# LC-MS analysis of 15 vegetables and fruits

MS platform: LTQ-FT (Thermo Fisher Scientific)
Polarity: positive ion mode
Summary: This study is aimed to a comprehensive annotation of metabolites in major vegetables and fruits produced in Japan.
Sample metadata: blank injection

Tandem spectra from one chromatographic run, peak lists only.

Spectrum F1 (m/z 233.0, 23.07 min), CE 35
productMz <- c(191.8, 209.8, 217.8)
abundance <- c(1000, 134, 156)

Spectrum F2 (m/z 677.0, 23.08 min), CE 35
productMz <- c(204.9, 265.2, 335.5, 395.2, 399.9, 506.1, 508.4, 676.8)
abundance <- c(297, 466, 492, 585, 1000, 297, 650, 534)

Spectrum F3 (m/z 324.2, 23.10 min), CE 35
productMz <- c(268.2, 269.2, 307.1)
abundance <- c(281, 1000, 43)

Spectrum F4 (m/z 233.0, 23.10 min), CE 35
productMz <- c(176.9, 191.7, 209.7, 217.9)
abundance <- c(43, 1000, 126, 110)

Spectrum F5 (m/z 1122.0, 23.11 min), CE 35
productMz <- c(567.2, 659.0, 666.8, 678.1, 758.0, 766.1, 777.9, 778.6, 789.9, 870.5, 878.0, 878.9, 890.0, 891.0, 990.0, 991.0, 1121.9)
abundance <- c(38, 74, 67, 53, 68, 149, 158, 39, 104, 45, 470, 82, 269, 56, 911, 563, 1000)

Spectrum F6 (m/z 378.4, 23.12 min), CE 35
productMz <- c(256.7, 333.0, 336.8, 359.9, 361.1)
abundance <- c(43, 1000, 63, 82, 116)

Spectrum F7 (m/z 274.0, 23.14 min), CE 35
productMz <- c(93.1, 94.8, 115.0, 123.2, 128.9, 133.0, 135.0, 136.0, 137.0, 145.0, 147.0, 148.9, 149.8, 150.9, 163.2, 164.0, 175.0, 177.2, 178.8, 190.5, 199.0, 202.9, 204.0, 206.2, 217.3, 218.3, 228.0, 230.3, 231.3, 232.9, 238.6, 239.3, 243.1, 245.2, 255.4, 256.2)
abundance <- c(175, 143, 151, 113, 112, 493, 270, 179, 117, 267, 134, 854, 124, 218, 870, 106, 149, 428, 148, 222, 468, 346, 237, 188, 424, 180, 130, 117, 342, 1000, 119, 286, 118, 414, 917, 734)

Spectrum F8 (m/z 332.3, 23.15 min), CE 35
productMz <- c(171.1, 187.7, 219.1, 230.0, 256.0, 269.1, 279.0, 287.0, 291.0, 295.7, 304.2, 306.7, 308.9, 313.9, 315.1, 320.2)
abundance <- c(70, 44, 62, 96, 215, 94, 57, 80, 378, 72, 102, 57, 84, 1000, 50, 43)

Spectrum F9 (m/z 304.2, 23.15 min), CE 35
productMz <- c(100.7, 137.2, 170.0, 179.2, 198.7, 201.8, 245.1, 258.4, 259.1, 262.8, 263.8, 272.1, 276.1, 280.5, 283.7, 285.2, 286.3, 287.0, 287.9, 295.5, 304.1)
abundance <- c(67, 41, 77, 46, 52, 46, 88, 85, 133, 1000, 154, 59, 57, 145, 183, 194, 611, 638, 92, 134, 76)

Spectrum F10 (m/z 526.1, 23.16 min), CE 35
productMz <- c(195.1, 238.9, 264.7, 283.1, 291.2, 308.3, 309.3, 322.9, 327.3, 328.1, 341.1, 367.1, 368.1, 369.0, 385.3, 414.0, 434.9, 461.9, 484.9, 498.3, 505.3, 507.4, 508.2, 509.1)
abundance <- c(180, 224, 205, 623, 474, 400, 369, 438, 552, 106, 224, 527, 436, 121, 195, 194, 542, 223, 333, 710, 218, 165, 1000, 805)

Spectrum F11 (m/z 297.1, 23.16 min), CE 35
productMz <- c(255.9, 279.1, 281.0)
abundance <- c(43, 97, 1000)

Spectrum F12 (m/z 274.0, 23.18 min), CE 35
productMz <- c(81.0, 96.1, 97.1, 108.1, 123.0, 135.1, 137.0, 144.9, 149.0, 161.0, 162.0, 163.2, 164.0, 173.1, 175.1, 176.9, 184.9, 186.1, 189.1, 191.1, 203.1, 214.9, 217.2, 228.0, 229.1, 231.3, 232.0, 232.9, 245.3, 245.9, 255.1, 256.0, 257.2, 258.3, 259.2, 264.6)
abundance <- c(137, 168, 194, 386, 423, 159, 283, 260, 430, 444, 132, 166, 140, 223, 162, 456, 160, 143, 236, 130, 625, 160, 750, 182, 312, 148, 205, 642, 219, 443, 598, 1000, 161, 406, 168, 290)

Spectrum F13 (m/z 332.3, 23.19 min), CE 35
productMz <- c(115.1, 191.3, 251.1, 254.6, 256.1, 291.0, 296.3, 304.2, 308.7, 313.8, 314.8, 316.0, 317.4)
abundance <- c(72, 52, 64, 43, 71, 269, 59, 55, 203, 1000, 291, 108, 101)

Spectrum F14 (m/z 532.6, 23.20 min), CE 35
productMz <- c(219.0, 282.3, 283.4, 335.7, 364.5, 379.0, 416.1, 459.2, 468.1, 487.5, 491.1, 491.7, 497.0, 504.2, 505.6, 512.7, 515.1, 515.8, 523.0, 523.8, 532.7)
abundance <- c(97, 1000, 123, 66, 64, 164, 83, 109, 55, 82, 50, 79, 87, 87, 73, 51, 151, 53, 70, 146, 181)

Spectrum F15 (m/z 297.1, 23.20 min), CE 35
productMz <- c(255.8, 279.1, 281.0)
abundance <- c(65, 165, 1000)

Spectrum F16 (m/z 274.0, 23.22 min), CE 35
productMz <- c(80.9, 93.1, 109.0, 119.1, 121.0, 135.0, 137.8, 146.1, 149.1, 150.0, 161.1, 163.1, 164.8, 173.0, 175.1, 177.2, 178.2, 189.2, 190.1, 199.1, 201.3, 203.2, 206.3, 213.2, 217.1, 218.1, 228.8, 231.3, 232.7, 235.9, 242.9, 251.0, 255.3, 256.2, 258.3, 274.1)
abundance <- c(69, 67, 280, 245, 202, 478, 113, 108, 537, 67, 151, 1000, 75, 124, 132, 342, 346, 254, 160, 84, 185, 881, 193, 310, 978, 260, 473, 264, 311, 101, 83, 75, 278, 946, 89, 289)

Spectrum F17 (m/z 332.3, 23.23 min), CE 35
productMz <- c(103.1, 123.0, 142.0, 255.1, 286.9, 290.6, 291.2, 292.1, 297.0, 305.4, 313.9, 314.9, 319.7, 320.7, 323.6, 329.8, 331.9)
abundance <- c(57, 82, 63, 78, 196, 269, 86, 41, 57, 73, 1000, 108, 101, 58, 73, 55, 74)

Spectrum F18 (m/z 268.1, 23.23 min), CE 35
productMz <- c(94.8, 110.9, 126.2, 167.1, 174.3, 185.0, 194.1, 197.9, 205.2, 211.2, 212.1, 223.1, 225.2, 226.3, 227.0, 235.9, 240.1, 244.9, 247.7, 250.1, 251.3, 251.9, 253.0, 258.9)
abundance <- c(70, 43, 54, 47, 42, 46, 68, 43, 43, 102, 927, 125, 168, 116, 277, 112, 271, 109, 62, 1000, 155, 158, 129, 51)

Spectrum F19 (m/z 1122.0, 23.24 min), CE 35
productMz <- c(554.9, 778.1, 778.9, 857.6, 878.1, 878.8, 889.9, 969.9, 989.9, 991.0, 1122.0)
abundance <- c(45, 178, 43, 60, 319, 73, 228, 52, 1000, 303, 688)

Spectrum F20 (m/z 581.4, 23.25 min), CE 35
productMz <- c(279.6, 284.7, 294.2, 311.0, 312.8, 351.1, 371.2, 377.4, 397.2, 401.1, 418.6, 421.4, 422.6, 423.2, 452.1, 513.0, 524.9, 534.8, 543.5, 562.7, 564.2, 581.1)
abundance <- c(206, 100, 171, 116, 73, 159, 251, 120, 345, 111, 110, 120, 304, 271, 100, 369, 130, 274, 375, 521, 208, 1000)

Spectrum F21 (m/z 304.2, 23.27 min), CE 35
productMz <- c(99.9, 107.0, 111.1, 114.1, 137.2, 170.1, 188.0, 198.5, 199.3, 201.6, 224.9, 246.1, 249.2, 258.1, 259.0, 261.8, 262.9, 263.9, 276.9, 280.6, 283.6, 286.2, 286.9, 290.4, 292.2, 295.4)
abundance <- c(76, 59, 43, 59, 46, 55, 65, 246, 41, 87, 53, 168, 44, 340, 233, 58, 1000, 133, 49, 306, 227, 681, 621, 44, 61, 170)

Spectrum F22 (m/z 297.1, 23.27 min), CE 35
productMz <- c(279.1, 281.0)
abundance <- c(119, 1000)

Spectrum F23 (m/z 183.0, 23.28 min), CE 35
productMz <- c(141.8, 164.9)
abundance <- c(1000, 50)

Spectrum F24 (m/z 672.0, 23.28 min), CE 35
productMz <- c(221.2, 281.1, 353.1, 396.9, 411.1, 455.4, 473.4, 512.9, 567.0, 625.5, 635.9, 643.5, 652.6, 653.7)
abundance <- c(140, 208, 703, 242, 429, 140, 276, 225, 419, 571, 208, 293, 944, 1000)

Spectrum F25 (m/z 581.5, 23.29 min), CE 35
productMz <- c(189.2, 192.9, 229.1, 314.8, 323.9, 345.3, 355.0, 417.0, 442.9, 521.6, 544.9, 552.7, 563.8, 564.6, 573.1)
abundance <- c(86, 170, 104, 195, 62, 142, 192, 112, 87, 311, 337, 197, 1000, 253, 247)

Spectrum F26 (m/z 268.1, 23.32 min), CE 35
productMz <- c(97.0, 110.8, 136.1, 169.0, 183.1, 195.1, 195.9, 197.2, 198.0, 208.2, 211.9, 223.0, 224.2, 226.8, 236.1, 240.4, 245.0, 249.6, 250.2, 252.1, 253.0, 259.0, 267.7)
abundance <- c(76, 41, 80, 46, 45, 45, 68, 62, 41, 49, 1000, 66, 135, 768, 49, 99, 71, 580, 305, 113, 55, 45, 44)

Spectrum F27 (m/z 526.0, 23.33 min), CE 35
productMz <- c(175.0, 195.0, 221.2, 309.2, 322.9, 327.4, 328.3, 367.3, 479.9, 480.9, 490.6, 494.3, 503.4, 507.3, 511.2, 525.7)
abundance <- c(294, 583, 583, 126, 428, 947, 116, 755, 737, 168, 136, 412, 174, 717, 176, 1000)

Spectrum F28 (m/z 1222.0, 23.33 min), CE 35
productMz <- c(576.1, 655.1, 765.9, 778.1, 779.0, 858.0, 867.0, 870.0, 878.0, 878.9, 890.0, 976.0, 978.0, 979.4, 990.0, 991.1, 1089.9, 1090.8, 1221.9)
abundance <- c(50, 135, 84, 166, 42, 46, 81, 159, 176, 48, 204, 53, 247, 117, 737, 139, 1000, 263, 713)

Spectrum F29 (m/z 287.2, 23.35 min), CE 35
productMz <- c(94.9, 100.9, 109.0, 110.9, 118.8, 122.9, 124.9, 143.0, 145.0, 148.9, 163.0, 167.0, 177.1, 179.0, 189.1, 191.3, 192.0, 199.0, 203.1, 205.3, 209.1, 211.1, 223.0, 225.0, 230.1, 231.0, 241.0, 245.2, 246.0, 246.9, 250.9, 255.0, 259.1, 269.0, 269.7, 270.9)
abundance <- c(71, 57, 47, 72, 51, 48, 103, 72, 118, 193, 355, 49, 102, 67, 104, 47, 60, 258, 54, 94, 89, 65, 51, 173, 51, 174, 93, 212, 98, 56, 52, 52, 206, 1000, 122, 383)

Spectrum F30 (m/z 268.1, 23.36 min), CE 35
productMz <- c(94.8, 97.9, 108.8, 137.1, 155.0, 197.1, 211.4, 212.1, 226.3, 227.0, 236.0, 240.3, 241.2, 249.9, 251.0, 252.1, 253.0)
abundance <- c(74, 80, 112, 52, 50, 100, 111, 623, 99, 287, 56, 128, 67, 1000, 111, 55, 56)
